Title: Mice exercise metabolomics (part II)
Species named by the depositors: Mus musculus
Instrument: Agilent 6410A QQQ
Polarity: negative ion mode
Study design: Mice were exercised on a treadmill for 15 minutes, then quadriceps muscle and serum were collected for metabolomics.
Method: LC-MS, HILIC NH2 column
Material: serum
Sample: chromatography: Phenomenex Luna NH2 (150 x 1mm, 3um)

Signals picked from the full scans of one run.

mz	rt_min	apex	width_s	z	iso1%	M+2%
176.046	0.17	2.6e3	36	-	-	-
805.987	0.72	2.1e4	3	-	-	-
119.036	0.72	1.1e4	5	-	-	-
175.053	0.78	1.7e4	5	-	-	-
172.967	0.80	4.8e3	5	-	-	-
261.066	0.80	3.3e3	5	-	-	-
249.046	0.82	5.5e3	5	1	13	-
285.112	0.82	3.0e3	4	-	-	-
258.930	0.82	2.7e3	5	-	-	-
258.922	0.92	2.6e3	13	-	-	-
285.103	1.15	3.4e3	35	-	-	-
283.268	1.25	3.4e3	7	-	-	-
288.911	1.32	2.5e3	40	-	-	-
248.974	1.33	6.7e3	56	-	-	-
261.060	1.33	3.4e3	13	-	-	-
207.071	1.35	1.3e4	60	-	-	-
193.056	1.40	2.4e3	47	-	-	-
571.498	1.60	4.6e3	7	1	37	36
599.529	1.62	4.7e3	9	1	38	45
336.328	1.63	1.0e4	8	1	24	-
242.178	1.63	9.2e3	8	1	13	-
157.125	1.63	6.8e3	10	-	-	-
426.359	1.63	5.3e3	7	1	31	-
372.305	1.63	2.5e3	6	-	-	-
417.323	1.65	9.4e3	7	1	27	7
402.315	1.65	6.6e3	7	1	30	48
393.278	1.65	6.6e3	6	1	25	35
283.265	1.65	6.1e3	10	1	23	-
59.015	1.65	4.7e3	9	-	-	-
285.101	1.65	3.2e3	38	-	-	-
389.292	1.67	3.0e3	6	1	29	-
175.045	1.77	2.1e4	63	1	12	-
345.092	1.77	5.8e3	11	1	21	-
331.109	1.77	3.3e3	9	-	-	-
339.036	1.77	3.2e3	12	-	-	-
261.058	1.78	4.4e3	62	-	-	-
347.096	1.78	2.9e3	9	1	28	20
330.082	1.78	2.5e3	11	-	-	-
247.044	1.80	2.8e4	13	1	14	41
274.055	1.80	5.7e3	11	1	18	39
388.135	1.80	2.9e3	10	-	-	-
286.914	1.82	5.5e3	19	-	-	-
327.021	1.82	2.6e3	12	-	-	-
208.936	1.83	1.2e4	70	-	-	-
232.927	1.83	9.3e3	19	-	-	-
325.022	1.83	6.0e3	11	-	-	-
154.949	1.83	2.7e3	30	1	15	-
966.001	1.85	9.3e3	34	-	-	-
172.959	1.85	6.4e3	76	-	-	-
210.934	1.85	5.7e3	62	-	-	-
288.912	1.85	2.8e3	19	-	-	-
141.019	1.85	2.7e3	15	-	-	-
621.320	1.88	3.2e3	17	-	-	-
199.806	1.88	2.7e3	34	-	-	-
162.841	1.88	2.5e3	11	-	-	-
599.530	1.97	1.5e4	16	1	41	43
571.498	1.97	9.5e3	15	1	43	43
402.315	1.98	8.0e3	18	-	-	-
59.015	1.98	5.0e3	24	-	-	-
417.323	2.00	7.4e3	23	-	-	-
627.561	2.00	6.9e3	15	1	44	45
242.177	2.02	8.7e3	20	1	17	-
283.265	2.02	8.6e3	26	-	-	-
157.124	2.02	6.9e3	42	1	15	-
366.338	2.02	3.3e3	13	1	32	-
336.328	2.03	3.5e4	12	-	-	-
393.278	2.03	6.8e3	18	1	28	40
426.359	2.03	5.4e3	22	1	27	13
404.310	2.03	3.7e3	20	1	30	-
372.304	2.03	3.0e3	19	1	28	46
563.552	2.03	2.5e3	11	1	41	-
403.317	2.03	2.5e3	19	-	-	-
389.291	2.03	2.4e3	24	1	33	-
602.530	2.03	2.3e3	16	-	-	-
418.325	2.05	2.4e3	20	-	-	-
337.331	2.08	8.6e3	12	-	-	-
197.809	2.12	5.2e3	34	-	-	-
195.811	2.13	4.1e3	23	-	-	-
996.012	2.37	6.6e3	36	1	28	-
956.976	2.40	1.2e4	18	-	-	-
966.998	2.40	6.1e3	25	1	24	-
115.077	2.40	2.5e3	98	-	-	-
143.108	2.43	2.6e3	151	-	-	-
258.921	2.45	4.8e3	15	-	-	-
955.973	2.47	6.3e4	18	-	-	-
957.971	2.47	2.1e4	19	1	20	4
134.895	2.47	5.5e3	30	-	-	-
330.919	2.47	3.7e3	14	-	-	-
136.892	2.47	2.4e3	20	-	-	-
271.158	2.48	5.2e3	5	-	-	-
235.181	2.50	1.0e4	5	-	-	-
233.155	2.52	1.8e4	5	-	-	-
312.909	2.68	2.6e3	147	1	22	-
261.057	2.83	4.9e3	146	-	-	-
422.230	3.03	2.8e3	12	-	-	-
421.227	3.05	1.0e4	8	1	23	-
351.222	3.05	2.5e3	8	1	21	-
154.948	3.07	2.7e3	146	-	-	-
337.207	3.08	2.7e3	8	1	23	-
307.195	3.10	3.2e3	8	1	20	-
